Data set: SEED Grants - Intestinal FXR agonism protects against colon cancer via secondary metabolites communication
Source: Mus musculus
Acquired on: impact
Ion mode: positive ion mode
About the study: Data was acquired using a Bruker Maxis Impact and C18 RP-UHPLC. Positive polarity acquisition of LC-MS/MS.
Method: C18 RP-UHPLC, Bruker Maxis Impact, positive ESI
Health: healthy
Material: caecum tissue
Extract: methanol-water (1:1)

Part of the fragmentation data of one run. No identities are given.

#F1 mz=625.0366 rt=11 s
Product m/z | relative abundance
--- | ---
623.032 | 36
622.029 | 100
559.021 | 1
558.017 | 5
541.008 | 4
540.006 | 15
478.991 | 1
477.989 | 6
475.994 | 3
455.988 | 3
415.971 | 2
413.977 | 2
393.969 | 4
351.959 | 1
331.954 | 2
289.942 | 2
269.936 | 1

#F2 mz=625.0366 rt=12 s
Product m/z | relative abundance
--- | ---
623.031 | 38
622.029 | 100
559.022 | 1
558.015 | 5
541.009 | 4
540.006 | 15
478.989 | 1
477.988 | 6
475.992 | 4
455.988 | 3
415.972 | 2
413.976 | 2
393.969 | 4
351.959 | 2
331.954 | 3
289.945 | 1

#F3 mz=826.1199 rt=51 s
Product m/z | relative abundance
--- | ---
624.037 | 2
623.031 | 15
622.029 | 100
540.007 | 2
206.101 | 1
205.097 | 10
189.074 | 3
188.070 | 30
146.060 | 3

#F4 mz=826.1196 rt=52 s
Product m/z | relative abundance
--- | ---
624.035 | 2
623.032 | 13
622.028 | 100
540.008 | 3
206.100 | 1
205.097 | 8
189.074 | 3
188.070 | 32
159.091 | 1
146.061 | 3

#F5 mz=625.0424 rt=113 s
Product m/z | relative abundance
--- | ---
623.032 | 35
622.029 | 100
559.021 | 1
558.016 | 5
541.009 | 3
540.006 | 14
478.991 | 1
477.988 | 6
475.992 | 4
457.982 | 1
455.989 | 3
415.970 | 2
413.978 | 3
393.968 | 4
351.960 | 1
331.953 | 2
289.943 | 2
287.946 | 1
247.932 | 1

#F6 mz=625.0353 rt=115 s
Product m/z | relative abundance
--- | ---
623.031 | 36
622.029 | 100
559.018 | 2
558.015 | 5
541.008 | 4
540.005 | 14
478.989 | 1
477.990 | 5
475.994 | 3
457.985 | 1
456.990 | 1
455.986 | 4
415.973 | 2
414.968 | 1
413.977 | 3
393.969 | 4
373.964 | 1
353.955 | 1
352.945 | 1
351.960 | 2
331.955 | 2
289.943 | 2
274.930 | 1

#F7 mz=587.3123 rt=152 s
Product m/z | relative abundance
--- | ---
573.226 | 4
561.294 | 6
558.030 | 8
557.976 | 5
534.238 | 5
508.246 | 4
492.140 | 4
484.295 | 5
476.152 | 4
475.999 | 4
440.168 | 4
430.226 | 6
416.118 | 4
415.135 | 4
330.140 | 6
320.086 | 4
311.148 | 23
309.168 | 4
309.137 | 6
302.071 | 23
301.073 | 100
285.166 | 5
284.161 | 5
281.067 | 4
268.141 | 4
259.127 | 5
257.158 | 4
237.084 | 4
219.075 | 6
216.094 | 25
215.101 | 4
213.120 | 4
168.123 | 4
164.033 | 5
147.112 | 4
105.070 | 6

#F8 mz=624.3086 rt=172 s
Product m/z | relative abundance
--- | ---
622.029 | 100
558.016 | 5
541.009 | 2
540.006 | 13
477.988 | 5
475.994 | 3
455.987 | 2
415.971 | 2
413.976 | 2
393.970 | 3
351.960 | 1
331.953 | 2
289.943 | 1

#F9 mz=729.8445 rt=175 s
Product m/z | relative abundance
--- | ---
710.351 | 16
709.351 | 43
664.318 | 25
595.293 | 18
567.307 | 27
540.263 | 20
497.756 | 23
476.226 | 16
465.170 | 20
453.237 | 19
448.226 | 16
448.143 | 19
397.716 | 17
385.120 | 16
365.199 | 24
364.133 | 15
334.134 | 50
317.111 | 77
316.131 | 23
300.089 | 20
282.069 | 18
271.102 | 24
246.087 | 15
231.115 | 51
228.132 | 22
220.091 | 71
203.120 | 100
203.082 | 36
203.066 | 33
202.081 | 58
185.050 | 19
175.090 | 20
174.091 | 26
158.099 | 21
133.060 | 25
104.053 | 24

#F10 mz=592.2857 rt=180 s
Product m/z | relative abundance
--- | ---
558.281 | 17
542.746 | 9
494.137 | 9
443.260 | 17
367.181 | 8
362.172 | 22
356.204 | 15
355.194 | 12
354.131 | 8
316.128 | 9
312.148 | 12
303.161 | 10
286.143 | 13
283.152 | 10
252.109 | 12
247.141 | 10
245.176 | 9
244.165 | 81
240.076 | 8
227.097 | 9
226.152 | 11
223.107 | 23
217.081 | 26
215.101 | 8
213.115 | 11
199.069 | 15
187.064 | 9
181.100 | 10
171.078 | 10
159.075 | 8
136.077 | 100
127.057 | 11
120.079 | 27
104.057 | 11
91.057 | 9
84.085 | 13

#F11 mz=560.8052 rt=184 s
Product m/z | relative abundance
--- | ---
513.268 | 7
504.279 | 7
424.217 | 8
417.243 | 7
346.206 | 9
329.180 | 18
328.200 | 8
303.163 | 5
302.154 | 22
272.159 | 7
272.125 | 13
258.137 | 6
245.133 | 12
242.112 | 7
229.115 | 6
228.132 | 7
218.148 | 24
217.136 | 100
204.135 | 6
203.101 | 10
189.085 | 6
185.089 | 9
181.099 | 6
175.105 | 5
173.117 | 8
172.116 | 38
171.108 | 11
171.080 | 8
168.101 | 5
159.090 | 13
143.118 | 7
136.078 | 8
130.085 | 10
129.100 | 6
104.054 | 22
86.097 | 6

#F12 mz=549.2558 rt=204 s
Product m/z | relative abundance
--- | ---
520.233 | 9
457.492 | 7
420.226 | 7
416.175 | 7
398.155 | 7
395.670 | 7
345.144 | 9
341.144 | 7
333.191 | 19
328.114 | 7
288.176 | 9
278.114 | 6
270.109 | 9
249.029 | 8
242.113 | 10
240.135 | 8
231.100 | 11
224.097 | 7
221.095 | 10
213.157 | 7
213.090 | 6
201.124 | 8
198.090 | 11
185.163 | 9
185.128 | 7
183.157 | 7
174.119 | 8
159.089 | 22
158.059 | 9
150.055 | 7
148.076 | 16
147.118 | 13
141.098 | 8
136.098 | 7
136.076 | 100
129.099 | 9

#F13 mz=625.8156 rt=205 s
Product m/z | relative abundance
--- | ---
624.032 | 24
623.127 | 1
623.031 | 100
622.029 | 27
559.022 | 4
558.008 | 1
542.005 | 2
541.008 | 11
540.006 | 9
478.994 | 3
477.989 | 3
476.990 | 2
475.997 | 2
457.986 | 1
456.988 | 2
455.998 | 2
419.141 | 1
415.975 | 2
414.977 | 2
413.979 | 2
395.963 | 1
394.965 | 2
393.970 | 3
352.953 | 1
351.957 | 2
331.951 | 3
289.941 | 1
274.932 | 1
245.937 | 1
245.128 | 1
215.140 | 2
188.147 | 1
187.145 | 5
129.101 | 1

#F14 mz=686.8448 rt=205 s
Product m/z | relative abundance
--- | ---
686.846 | 13
685.276 | 8
630.805 | 8
622.016 | 8
607.756 | 8
590.294 | 9
589.291 | 25
581.278 | 8
547.269 | 9
542.302 | 8
475.270 | 10
474.269 | 19
399.266 | 8
358.146 | 8
315.173 | 20
314.171 | 63
309.075 | 8
300.170 | 11
296.159 | 9
274.182 | 21
267.109 | 9
255.136 | 9
244.135 | 8
243.133 | 100
226.099 | 9
215.139 | 59
201.086 | 31
187.073 | 8
175.117 | 18
173.092 | 11
171.114 | 10
157.137 | 29
143.120 | 9
129.102 | 8
101.106 | 8
86.101 | 11

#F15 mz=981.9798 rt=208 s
Product m/z | relative abundance
--- | ---
981.981 | 65
973.956 | 17
973.472 | 13
972.489 | 9
971.479 | 9
964.970 | 9
881.921 | 10
878.431 | 9
874.395 | 9
857.456 | 12
825.874 | 9
750.331 | 8
731.343 | 8
730.376 | 13
729.397 | 27
678.310 | 8
617.318 | 9
616.308 | 39
502.287 | 11
501.279 | 22
450.198 | 9
429.230 | 12
418.155 | 11
411.222 | 8
375.226 | 8
373.219 | 71
330.161 | 17
329.195 | 11
314.204 | 16
286.092 | 9
272.173 | 100
213.124 | 8
203.101 | 8
201.123 | 83
173.127 | 52
86.100 | 12

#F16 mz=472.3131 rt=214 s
Product m/z | relative abundance
--- | ---
467.027 | 8
441.108 | 12
436.216 | 8
423.117 | 10
409.211 | 8
406.654 | 8
376.139 | 8
353.152 | 10
349.124 | 9
309.226 | 8
306.088 | 9
261.020 | 10
252.098 | 8
245.184 | 8
228.133 | 16
211.107 | 13
209.147 | 9
201.149 | 8
201.043 | 9
200.138 | 100
197.091 | 11
187.111 | 11
185.163 | 9
183.112 | 24
166.084 | 13
159.075 | 9
155.118 | 15
153.102 | 12
149.057 | 8
141.101 | 43
137.045 | 8
136.074 | 9
130.071 | 9
120.076 | 10
106.066 | 9
86.101 | 13

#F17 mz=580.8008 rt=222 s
Product m/z | relative abundance
--- | ---
456.270 | 1
300.116 | 1
244.092 | 2
213.138 | 1
212.136 | 11
211.133 | 100
210.127 | 11
198.124 | 1
197.117 | 2
195.102 | 1
183.102 | 1
133.064 | 1
129.102 | 3
120.082 | 1

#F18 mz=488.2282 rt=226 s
Product m/z | relative abundance
--- | ---
485.305 | 4
441.307 | 2
440.293 | 2
439.300 | 3
352.120 | 1
336.067 | 1
310.971 | 1
305.147 | 1
294.041 | 1
287.129 | 1
284.064 | 1
281.104 | 1
247.138 | 1
241.068 | 1
238.121 | 1
237.163 | 2
223.047 | 1
216.104 | 2
210.121 | 1
195.097 | 2
189.041 | 1
184.106 | 17
183.102 | 100
182.095 | 12
181.089 | 2
180.082 | 2
173.133 | 2
166.076 | 2
164.017 | 1
156.077 | 1
153.065 | 1
136.077 | 2
116.067 | 1
110.071 | 2
106.079 | 1
104.058 | 1

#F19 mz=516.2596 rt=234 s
Product m/z | relative abundance
--- | ---
516.260 | 54
514.290 | 2
501.387 | 2
501.241 | 6
430.651 | 2
384.120 | 2
377.247 | 2
368.099 | 2
356.253 | 2
345.139 | 4
340.136 | 2
316.160 | 2
312.117 | 2
301.164 | 4
282.182 | 2
228.130 | 5
227.188 | 2
227.128 | 100
226.124 | 6
225.014 | 2
222.141 | 2
215.138 | 2
214.127 | 3
213.111 | 39
212.103 | 16
211.094 | 3
187.146 | 2
184.976 | 2
184.090 | 2
177.084 | 2
156.106 | 2
136.076 | 2
127.035 | 2
119.050 | 2
114.058 | 2
86.098 | 2

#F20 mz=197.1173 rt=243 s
Product m/z | relative abundance
--- | ---
197.117 | 100
195.107 | 12
183.097 | 10
182.094 | 83
181.087 | 21
169.063 | 6
166.082 | 8
160.022 | 8
155.086 | 48
154.073 | 5
135.042 | 6
128.986 | 7
128.065 | 6
116.953 | 5
115.055 | 6

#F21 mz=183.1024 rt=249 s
Product m/z | relative abundance
--- | ---
183.103 | 100
181.087 | 63
180.078 | 14
177.052 | 4
168.079 | 23
167.077 | 19
166.077 | 69
165.066 | 8
156.078 | 6
154.076 | 22
153.069 | 15
148.960 | 5
144.080 | 6
140.064 | 5
131.981 | 4
129.067 | 4
117.059 | 10
116.060 | 7

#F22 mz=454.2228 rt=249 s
Product m/z | relative abundance
--- | ---
452.323 | 5
421.061 | 3
409.230 | 3
409.063 | 3
405.313 | 4
391.299 | 3
385.228 | 3
374.197 | 3
369.202 | 3
355.717 | 3
351.180 | 7
297.083 | 4
295.085 | 3
284.078 | 4
254.103 | 3
247.081 | 3
216.039 | 3
211.144 | 3
197.115 | 4
184.115 | 9
184.057 | 3
183.102 | 100
182.094 | 16
181.041 | 3
177.117 | 3
166.077 | 4
162.020 | 4
159.113 | 7
157.104 | 9
156.080 | 9
152.076 | 4
149.132 | 5
139.048 | 13
120.080 | 3
119.085 | 3
110.071 | 5

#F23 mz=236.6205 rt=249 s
Product m/z | relative abundance
--- | ---
200.073 | 6
199.071 | 17
198.034 | 4
195.030 | 4
186.094 | 4
184.106 | 21
184.078 | 8
183.137 | 8
183.103 | 100
183.019 | 6
182.096 | 25
181.084 | 10
179.088 | 5
169.083 | 7
168.086 | 4
167.076 | 5
166.075 | 20
165.100 | 4
163.065 | 6
162.057 | 5
158.092 | 9
158.057 | 4
155.065 | 4
154.078 | 5
143.074 | 5
142.067 | 4
135.058 | 4
132.081 | 5
130.062 | 6
128.080 | 5
120.082 | 4
119.089 | 5
119.042 | 7
107.053 | 5
94.069 | 7
81.073 | 6

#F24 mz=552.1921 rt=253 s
Product m/z | relative abundance
--- | ---
537.249 | 5
532.389 | 6
515.309 | 7
510.322 | 5
477.233 | 6
457.144 | 6
447.136 | 5
433.184 | 5
426.170 | 6
395.077 | 5
388.172 | 5
340.127 | 5
315.214 | 5
299.174 | 5
269.026 | 6
265.130 | 6
264.067 | 16
263.178 | 6
263.058 | 72
262.058 | 5
259.033 | 5
258.124 | 6
207.115 | 10
205.065 | 5
203.157 | 5
197.120 | 7
184.104 | 10
184.070 | 6
183.100 | 100
182.097 | 5
177.069 | 5
170.121 | 6
159.095 | 5
120.081 | 6
102.059 | 9
93.074 | 6

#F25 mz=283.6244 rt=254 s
Product m/z | relative abundance
--- | ---
278.090 | 4
269.042 | 4
245.012 | 3
239.062 | 5
232.132 | 4
225.100 | 4
223.119 | 4
214.127 | 5
213.143 | 3
212.142 | 10
211.135 | 17
210.127 | 3
202.094 | 4
198.119 | 13
197.116 | 100
196.112 | 7
184.100 | 3
183.107 | 7
174.092 | 4
166.080 | 4
160.987 | 4
158.090 | 4
154.908 | 3
145.102 | 3
137.029 | 3
133.096 | 4
131.091 | 4
119.089 | 3
119.063 | 4
117.071 | 3
113.058 | 4
106.068 | 4
95.061 | 4
93.069 | 4
84.962 | 4
84.082 | 4

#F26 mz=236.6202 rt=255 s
Product m/z | relative abundance
--- | ---
199.073 | 9
198.067 | 2
185.113 | 1
184.106 | 21
183.103 | 100
182.095 | 10
181.086 | 9
180.078 | 1
174.055 | 1
173.040 | 1
172.038 | 10
170.095 | 2
169.090 | 1
168.082 | 2
167.079 | 5
166.076 | 16
165.069 | 4
162.056 | 2
159.065 | 2
147.040 | 1
146.059 | 4
144.044 | 7
140.059 | 2
134.061 | 2
131.070 | 2
128.049 | 1
117.055 | 1
116.049 | 5
109.064 | 2
92.058 | 3

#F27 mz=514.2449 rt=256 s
Product m/z | relative abundance
--- | ---
212.137 | 12
211.133 | 100
210.127 | 8
198.120 | 1
197.118 | 15
196.112 | 2

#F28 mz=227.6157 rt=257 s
Product m/z | relative abundance
--- | ---
199.073 | 13
190.070 | 7
184.074 | 6
183.102 | 100
182.093 | 5
182.062 | 10
181.087 | 17
180.081 | 9
174.055 | 6
172.148 | 8
172.039 | 16
168.048 | 6
167.077 | 12
166.076 | 27
162.031 | 7
159.061 | 8
155.063 | 6
155.044 | 8
154.068 | 6
149.061 | 6
148.090 | 5
147.119 | 8
146.062 | 12
145.055 | 5
144.046 | 11
141.064 | 7
135.080 | 7
124.042 | 7
123.949 | 7
110.094 | 5
105.068 | 6
92.063 | 6

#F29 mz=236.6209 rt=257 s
Product m/z | relative abundance
--- | ---
219.103 | 2
200.075 | 3
199.072 | 11
198.064 | 2
193.078 | 2
185.108 | 4
184.106 | 19
183.102 | 100
182.097 | 12
181.087 | 8
180.077 | 2
174.057 | 3
172.038 | 8
170.067 | 2
168.079 | 6
167.080 | 6
166.076 | 25
165.068 | 3
164.061 | 3
163.050 | 3
162.028 | 2
155.075 | 2
149.050 | 2
147.045 | 2
146.061 | 2
145.046 | 3
144.047 | 8
132.049 | 3
116.096 | 2
116.049 | 7
106.032 | 3
105.034 | 78
93.072 | 2
93.058 | 2
92.054 | 5
81.071 | 2

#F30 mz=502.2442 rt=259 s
Product m/z | relative abundance
--- | ---
499.252 | 1
457.303 | 1
438.315 | 1
360.213 | 1
331.050 | 2
324.246 | 1
303.209 | 1
301.157 | 3
272.132 | 3
237.158 | 1
237.127 | 2
233.151 | 3
231.134 | 2
230.119 | 1
223.147 | 1
214.118 | 5
213.112 | 29
211.141 | 3
203.144 | 2
199.145 | 2
198.122 | 13
198.087 | 3
197.118 | 100
196.115 | 6
190.048 | 3
185.130 | 2
183.116 | 2
182.088 | 3
175.151 | 2
173.133 | 2
171.117 | 1
164.106 | 1
151.075 | 1
149.097 | 1
147.118 | 2
121.099 | 2

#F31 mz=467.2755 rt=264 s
Product m/z | relative abundance
--- | ---
467.274 | 13
464.303 | 2
448.340 | 6
447.272 | 3
431.325 | 3
430.337 | 4
412.313 | 6
338.252 | 2
337.250 | 10
319.245 | 3
311.711 | 2
293.218 | 3
289.215 | 2
277.135 | 2
250.176 | 2
227.140 | 3
213.161 | 4
211.140 | 6
203.150 | 2
199.147 | 5
195.123 | 3
193.125 | 3
185.131 | 5
184.094 | 3
183.104 | 100
182.099 | 10
181.091 | 4
171.054 | 2
159.115 | 7
158.119 | 6
147.115 | 4
139.050 | 13
137.047 | 12
133.105 | 4
120.083 | 4
105.071 | 3

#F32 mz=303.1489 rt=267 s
Product m/z | relative abundance
--- | ---
286.160 | 3
285.101 | 2
245.127 | 2
244.128 | 2
231.155 | 2
230.152 | 6
213.137 | 4
212.137 | 21
211.134 | 61
210.129 | 7
209.108 | 2
204.114 | 2
198.122 | 13
197.162 | 2
197.118 | 100
196.109 | 12
190.083 | 2
187.094 | 2
183.109 | 3
180.101 | 2
176.076 | 2
170.089 | 2
166.117 | 2
160.076 | 2
158.093 | 2
155.079 | 3
148.077 | 2
146.043 | 2
131.093 | 2
122.055 | 2
120.077 | 3
119.075 | 6
114.054 | 2
113.053 | 2
108.054 | 2
103.052 | 3

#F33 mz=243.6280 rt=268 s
Product m/z | relative abundance
--- | ---
228.096 | 1
228.067 | 1
198.124 | 5
197.118 | 46
196.110 | 4
189.087 | 1
185.108 | 2
184.107 | 18
183.138 | 2
183.102 | 100
182.095 | 19
181.085 | 5
180.075 | 2
170.094 | 2
169.088 | 3
167.075 | 2
166.075 | 4
163.061 | 3
162.054 | 2
159.062 | 2
155.084 | 3
149.095 | 1
147.045 | 2
146.061 | 5
143.085 | 1
142.079 | 1
141.076 | 1
132.103 | 2
130.075 | 1
129.068 | 2
128.047 | 2
119.072 | 2
118.066 | 2
117.069 | 2
106.069 | 1
99.066 | 2

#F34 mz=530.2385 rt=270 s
Product m/z | relative abundance
--- | ---
528.337 | 1
528.298 | 2
528.248 | 2
527.292 | 3
515.270 | 1
445.216 | 1
409.179 | 1
400.221 | 1
340.194 | 2
323.176 | 1
303.116 | 2
285.156 | 1
255.122 | 2
241.143 | 2
241.106 | 1
226.117 | 17
225.112 | 100
224.109 | 8
197.116 | 2
185.092 | 1
184.086 | 12
183.102 | 28
182.095 | 2
172.075 | 1

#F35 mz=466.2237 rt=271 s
Product m/z | relative abundance
--- | ---
466.219 | 6
464.287 | 1
407.054 | 1
383.133 | 1
347.143 | 1
335.252 | 1
320.247 | 1
287.204 | 1
272.098 | 1
255.123 | 4
237.120 | 3
211.128 | 1
199.127 | 1
198.121 | 14
197.118 | 100
196.113 | 4
188.092 | 1
185.128 | 1
184.103 | 2
183.102 | 29
179.088 | 1
177.124 | 1
173.134 | 2
173.094 | 1
167.061 | 1
159.119 | 2
156.083 | 1
155.110 | 1
155.088 | 2
140.031 | 1
139.049 | 4
137.043 | 2
133.102 | 1
131.068 | 1
98.097 | 1
95.084 | 2

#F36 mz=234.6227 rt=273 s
Product m/z | relative abundance
--- | ---
226.119 | 5
211.090 | 5
201.119 | 5
201.076 | 4
200.101 | 4
200.067 | 9
198.128 | 6
197.118 | 93
196.108 | 19
193.169 | 5
190.094 | 6
190.048 | 8
189.035 | 7
187.145 | 5
187.074 | 4
184.106 | 42
183.101 | 100
182.094 | 7
181.090 | 16
172.038 | 19
170.081 | 7
169.088 | 6
162.055 | 5
158.061 | 6
156.081 | 5
150.891 | 4
145.053 | 9
144.043 | 7
143.066 | 4
142.076 | 6
119.050 | 5
116.046 | 4
104.049 | 5
99.070 | 7
96.031 | 6
91.047 | 8

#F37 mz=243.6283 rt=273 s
Product m/z | relative abundance
--- | ---
200.105 | 11
200.070 | 3
199.130 | 2
198.122 | 19
197.118 | 100
196.112 | 9
195.104 | 3
185.111 | 2
184.106 | 15
184.080 | 2
183.102 | 93
182.095 | 16
181.087 | 7
180.081 | 1
174.050 | 1
173.042 | 3
172.039 | 24
169.088 | 3
167.079 | 2
166.076 | 3
163.063 | 3
162.056 | 1
159.067 | 1
156.084 | 2
155.084 | 4
154.073 | 1
153.069 | 2
146.060 | 2
145.048 | 3
144.044 | 14
134.061 | 2
131.070 | 1
116.051 | 7
99.064 | 8
92.054 | 3
91.049 | 4

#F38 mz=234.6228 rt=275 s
Product m/z | relative abundance
--- | ---
201.110 | 5
200.104 | 11
199.127 | 6
198.120 | 6
197.117 | 55
196.108 | 9
195.110 | 5
191.113 | 5
184.109 | 18
183.103 | 100
182.096 | 25
181.088 | 31
180.076 | 6
172.038 | 14
170.942 | 4
170.095 | 5
169.088 | 8
167.079 | 5
164.068 | 6
163.056 | 4
159.071 | 6
157.047 | 4
155.084 | 6
154.068 | 4
153.068 | 7
152.062 | 8
145.045 | 6
144.051 | 6
119.059 | 5
117.057 | 9
116.050 | 10
115.055 | 4
99.064 | 5
92.054 | 9
92.037 | 5
91.050 | 5

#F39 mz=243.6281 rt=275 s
Product m/z | relative abundance
--- | ---
215.128 | 2
200.105 | 11
200.073 | 2
198.122 | 16
197.117 | 86
196.111 | 11
185.107 | 2
184.106 | 15
183.102 | 100
182.096 | 23
181.088 | 8
180.081 | 3
174.052 | 2
173.041 | 3
172.039 | 18
171.120 | 2
170.093 | 3
170.076 | 3
169.091 | 3
168.079 | 4
167.077 | 2
166.074 | 4
165.069 | 2
163.060 | 2
162.056 | 3
155.086 | 3
154.070 | 2
146.059 | 3
145.056 | 3
144.045 | 8
134.059 | 3
130.066 | 3
128.052 | 2
116.049 | 4
99.062 | 8
91.052 | 3

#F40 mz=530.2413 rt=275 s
Product m/z | relative abundance
--- | ---
527.336 | 6
527.298 | 6
516.378 | 6
511.304 | 7
498.311 | 7
496.276 | 8
449.722 | 6
434.167 | 7
395.142 | 7
376.127 | 6
331.218 | 6
272.133 | 6
264.172 | 6
256.217 | 7
242.112 | 8
241.104 | 19
227.122 | 7
226.115 | 16
225.112 | 100
211.134 | 7
207.063 | 5
199.142 | 8
198.119 | 7
197.122 | 25
193.111 | 6
190.126 | 7
190.052 | 6
185.088 | 6
184.121 | 8
184.086 | 25
183.102 | 34
175.075 | 6
166.077 | 7
145.108 | 6
133.102 | 6
110.068 | 11
